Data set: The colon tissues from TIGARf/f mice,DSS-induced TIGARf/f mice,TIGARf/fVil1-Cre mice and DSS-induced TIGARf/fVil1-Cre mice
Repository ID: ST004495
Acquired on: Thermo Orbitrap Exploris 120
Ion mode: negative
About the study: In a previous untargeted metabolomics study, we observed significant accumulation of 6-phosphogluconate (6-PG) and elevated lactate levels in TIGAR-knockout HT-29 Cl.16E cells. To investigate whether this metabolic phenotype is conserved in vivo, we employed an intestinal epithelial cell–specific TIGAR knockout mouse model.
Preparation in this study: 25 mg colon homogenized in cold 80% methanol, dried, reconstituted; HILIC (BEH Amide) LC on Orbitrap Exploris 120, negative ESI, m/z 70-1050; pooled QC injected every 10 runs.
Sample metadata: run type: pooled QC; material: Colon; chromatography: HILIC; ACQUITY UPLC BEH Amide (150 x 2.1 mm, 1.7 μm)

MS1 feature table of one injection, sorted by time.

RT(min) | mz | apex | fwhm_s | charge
2.97 | 188.0346 | 1.4e5 | 6 | -
2.98 | 866.5900 | 1.0e6 | 5 | 1
2.98 | 174.9925 | 5.5e5 | 73 | -
2.98 | 868.6051 | 5.1e5 | 6 | 1
2.98 | 867.5484 | 4.1e5 | 3 | 1
2.98 | 202.0263 | 3.2e5 | 96 | -
2.98 | 368.2412 | 3.2e5 | 5 | -
2.98 | 869.5634 | 2.2e5 | 5 | 1
2.98 | 840.5298 | 2.0e5 | 2 | -
2.98 | 842.5381 | 1.8e5 | 5 | -
2.98 | 476.2797 | 1.6e5 | 12 | -
2.98 | 948.5927 | 1.5e5 | 4 | -
2.99 | 374.9917 | 5.0e5 | 55 | -
2.99 | 847.5599 | 2.4e5 | 3 | 1
2.99 | 392.9638 | 2.0e5 | 48 | -
2.99 | 144.0316 | 1.7e5 | 5 | -
2.99 | 946.5790 | 2.2e5 | 3 | 1
2.99 | 862.5603 | 2.1e5 | 3 | 1
3.00 | 203.0231 | 4.5e5 | 76 | -
3.00 | 188.0407 | 4.0e5 | 6 | -
3.00 | 402.1791 | 1.5e5 | 6 | -
3.00 | 572.3123 | 3.1e5 | 10 | -
3.01 | 843.5490 | 8.3e5 | 4 | 1
3.01 | 494.3345 | 1.2e6 | 10 | -
3.01 | 451.3281 | 4.2e5 | 4 | 1
3.01 | 199.9098 | 2.6e5 | 43 | -
3.01 | 841.5336 | 1.9e5 | 5 | -
3.01 | 93.3981 | 1.4e5 | 4 | -
3.01 | 569.2651 | 1.4e5 | 4 | -
3.02 | 823.5605 | 5.8e5 | 3 | 1
3.02 | 160.0405 | 5.8e5 | 10 | -
3.02 | 922.5791 | 5.2e5 | 3 | 1
3.02 | 120.0316 | 4.0e5 | 82 | -
3.02 | 194.8777 | 2.1e5 | 35 | -
3.02 | 483.0908 | 1.5e5 | 3 | -
3.02 | 838.5599 | 8.0e5 | 3 | 1
3.02 | 816.5308 | 4.4e5 | 4 | -
3.02 | 148.0404 | 2.2e5 | 15 | -
3.03 | 216.9251 | 5.6e5 | 52 | -
3.03 | 826.5572 | 1.9e5 | 3 | 1
3.03 | 176.9975 | 1.5e5 | 7 | -
3.04 | 119.9470 | 6.5e5 | 3 | -
3.04 | 142.0874 | 1.5e5 | 10 | -
3.04 | 427.2617 | 2.6e5 | 9 | -
3.04 | 487.2704 | 1.5e5 | 9 | -
3.05 | 167.8369 | 1.5e5 | 9 | -
3.05 | 476.2612 | 1.4e5 | 10 | -
3.05 | 85.0043 | 1.0e6 | 2 | -
3.06 | 202.9874 | 2.2e5 | 71 | -
3.06 | 310.9665 | 2.0e5 | 9 | -
3.06 | 812.5446 | 4.1e5 | 3 | 1
3.06 | 818.5375 | 2.4e5 | 8 | -
3.06 | 825.5763 | 2.4e5 | 3 | -
3.06 | 924.5926 | 2.2e5 | 4 | 1
3.06 | 216.9892 | 1.4e5 | 45 | -
3.07 | 845.5632 | 3.7e5 | 5 | 1
3.07 | 213.9058 | 1.6e5 | 37 | -
3.07 | 192.8807 | 1.6e5 | 37 | -
3.07 | 287.0449 | 1.6e5 | 12 | -
3.08 | 85.0043 | 1.1e6 | 2 | -
3.09 | 211.0588 | 2.1e5 | 12 | -
3.09 | 112.0404 | 1.7e5 | 5 | -
3.09 | 817.5337 | 2.8e5 | 5 | -
3.09 | 202.0180 | 1.5e5 | 5 | -
3.09 | 167.8366 | 1.5e5 | 2 | -
3.10 | 814.5602 | 1.1e6 | 3 | 1
3.10 | 180.0163 | 2.0e5 | 4 | -
3.10 | 415.1143 | 1.8e5 | 7 | -
3.10 | 85.0043 | 1.0e6 | 3 | -
3.10 | 211.9292 | 5.2e5 | 51 | -
3.10 | 792.5295 | 3.1e5 | 4 | -
3.10 | 898.5792 | 2.8e5 | 3 | 1
3.10 | 130.0591 | 1.6e5 | 10 | -
3.10 | 896.5635 | 1.5e5 | 4 | 1
3.11 | 799.5604 | 3.5e5 | 3 | 1
3.11 | 797.5454 | 1.5e5 | 4 | 1
3.11 | 790.5147 | 1.4e5 | 3 | -
3.11 | 819.5495 | 5.3e5 | 4 | 1
3.11 | 309.0689 | 2.3e5 | 3 | -
3.12 | 793.5348 | 2.5e5 | 5 | -
3.12 | 748.5270 | 2.0e5 | 4 | 1
3.12 | 213.9263 | 1.9e5 | 44 | -
3.13 | 746.5130 | 3.1e5 | 3 | 1
3.13 | 214.0333 | 2.3e5 | 10 | -
3.14 | 116.9286 | 1.2e6 | 2 | -
3.14 | 790.5600 | 8.1e5 | 4 | 1
3.14 | 237.9503 | 3.6e5 | 42 | -
3.14 | 791.5184 | 1.7e5 | 4 | -
3.14 | 794.5358 | 1.7e5 | 5 | -
3.14 | 383.9832 | 1.4e5 | 37 | -
3.15 | 198.9082 | 2.3e5 | 16 | -
3.15 | 766.5136 | 1.4e5 | 4 | -
3.15 | 788.5449 | 5.6e5 | 4 | 1
3.16 | 722.5126 | 2.8e5 | 3 | 1
3.16 | 159.1027 | 2.0e5 | 8 | -
3.17 | 222.9522 | 6.6e5 | 41 | -
3.17 | 359.0142 | 1.9e5 | 59 | -
3.17 | 231.9436 | 2.0e5 | 30 | -
3.18 | 116.9286 | 1.2e6 | 4 | -
3.18 | 203.0328 | 1.6e5 | 5 | -
3.18 | 85.0043 | 1.2e6 | 3 | -
3.18 | 762.5302 | 2.1e5 | 3 | 1
3.19 | 164.8394 | 1.4e5 | 14 | -
3.19 | 121.0295 | 1.1e6 | 6 | -
3.19 | 170.8875 | 1.9e5 | 33 | -
3.19 | 118.9696 | 1.7e5 | 15 | -
3.20 | 210.9308 | 3.3e5 | 16 | -
3.20 | 132.8679 | 3.6e5 | 31 | -
3.20 | 121.9441 | 2.9e5 | 29 | -
3.20 | 199.0224 | 2.8e5 | 4 | -
3.20 | 275.0086 | 2.8e5 | 4 | -
3.21 | 189.8615 | 3.5e5 | 24 | -
3.21 | 149.0244 | 2.0e5 | 12 | -
3.21 | 145.0408 | 1.5e5 | 12 | -
3.21 | 281.0255 | 1.4e5 | 4 | -
3.21 | 143.9915 | 1.0e6 | 42 | -
3.21 | 117.0193 | 4.3e5 | 4 | -
3.21 | 191.8581 | 2.7e5 | 17 | -
3.21 | 266.9153 | 2.7e5 | 13 | -
3.21 | 220.8731 | 2.6e5 | 30 | -
3.21 | 201.9970 | 2.2e5 | 4 | -
3.21 | 177.8623 | 1.9e5 | 26 | -
3.21 | 189.0040 | 1.6e5 | 3 | -
3.21 | 764.5224 | 1.4e5 | 2 | -
3.22 | 218.8765 | 9.1e5 | 33 | -
3.22 | 116.9725 | 5.2e5 | 26 | -
3.22 | 194.9556 | 3.3e5 | 45 | -
3.22 | 274.9616 | 1.5e5 | 16 | -
3.23 | 192.9588 | 9.8e5 | 43 | -
3.23 | 119.9470 | 9.4e5 | 15 | -
3.23 | 762.5051 | 1.9e5 | 2 | 1
3.23 | 94.9251 | 1.7e5 | 17 | -
3.23 | 193.8542 | 1.4e5 | 14 | -
3.24 | 92.9280 | 2.6e5 | 24 | -
3.25 | 116.9286 | 9.7e5 | 3 | -
3.25 | 167.8368 | 2.0e5 | 8 | -
3.26 | 165.8374 | 5.3e5 | 34 | -
3.26 | 79.9573 | 3.2e5 | 1 | -
3.26 | 80.9652 | 1.1e6 | 1 | -
3.27 | 198.9039 | 6.5e5 | 5 | -
3.27 | 182.9301 | 1.8e5 | 22 | -
3.27 | 125.8924 | 1.6e5 | 9 | -
3.27 | 217.8782 | 6.3e5 | 20 | -
3.27 | 173.8315 | 3.7e5 | 26 | -
3.27 | 518.9809 | 2.9e5 | 4 | -
3.27 | 327.0248 | 1.9e5 | 4 | -
3.27 | 299.9374 | 1.8e5 | 5 | -
3.28 | 279.9566 | 4.9e5 | 3 | -
3.28 | 620.0106 | 4.8e5 | 3 | -
3.28 | 220.9849 | 4.1e5 | 4 | -
3.28 | 485.0136 | 2.4e5 | 4 | -
3.28 | 164.0150 | 2.1e5 | 3 | -
3.28 | 185.0002 | 1.7e5 | 4 | -
3.28 | 806.0173 | 1.6e5 | 3 | -
3.28 | 282.9313 | 1.5e5 | 3 | -
3.28 | 512.9636 | 1.5e5 | 3 | -
3.28 | 721.0405 | 4.8e5 | 2 | 1
3.28 | 255.9124 | 4.7e5 | 3 | -
3.28 | 715.0260 | 3.3e5 | 2 | -
3.28 | 613.9933 | 3.0e5 | 3 | -
3.28 | 280.9543 | 2.8e5 | 4 | -
3.28 | 476.2781 | 2.7e5 | 9 | 1
3.28 | 317.9102 | 2.5e5 | 3 | -
3.28 | 161.9137 | 2.2e5 | 3 | -
3.28 | 302.8775 | 1.9e5 | 3 | -
3.28 | 800.0007 | 1.8e5 | 3 | -
3.28 | 491.9621 | 1.7e5 | 3 | -
3.28 | 449.9512 | 1.7e5 | 2 | -
3.28 | 292.8877 | 1.6e5 | 3 | -
3.28 | 213.8831 | 1.4e5 | 21 | -
3.29 | 364.9992 | 1.0e6 | 3 | -
3.29 | 134.8947 | 8.8e5 | 3 | -
3.29 | 298.8821 | 8.1e5 | 2 | 1
3.29 | 421.9344 | 7.3e5 | 2 | -
3.29 | 318.9082 | 6.6e5 | 2 | -
3.29 | 296.8853 | 6.1e5 | 3 | -
3.29 | 546.9892 | 6.0e5 | 2 | 1
3.29 | 434.0030 | 5.8e5 | 3 | -
3.29 | 323.9821 | 5.4e5 | 4 | -
3.29 | 529.0167 | 5.3e5 | 2 | 1
3.29 | 422.9323 | 4.7e5 | 2 | -
3.29 | 699.0597 | 4.2e5 | 2 | -
3.29 | 254.9146 | 3.9e5 | 4 | -
3.29 | 344.9286 | 3.8e5 | 3 | -
3.29 | 171.8344 | 3.3e5 | 25 | -
3.29 | 164.0176 | 3.2e5 | 3 | -
3.29 | 431.0284 | 3.1e5 | 3 | -
3.29 | 507.0152 | 2.9e5 | 3 | -
3.29 | 256.9107 | 2.7e5 | 3 | -
3.29 | 281.9336 | 2.5e5 | 4 | -
3.29 | 305.0310 | 2.4e5 | 3 | -
3.29 | 405.9850 | 2.4e5 | 4 | -
3.29 | 154.8746 | 2.0e5 | 3 | -
3.29 | 137.0069 | 1.9e5 | 3 | -
3.29 | 424.9328 | 1.9e5 | 2 | -
3.29 | 262.9053 | 1.8e5 | 3 | -
3.29 | 378.9658 | 1.8e5 | 4 | -
3.29 | 260.9085 | 1.7e5 | 3 | -
3.29 | 224.8711 | 1.6e5 | 10 | -
3.29 | 257.9094 | 1.6e5 | 3 | -
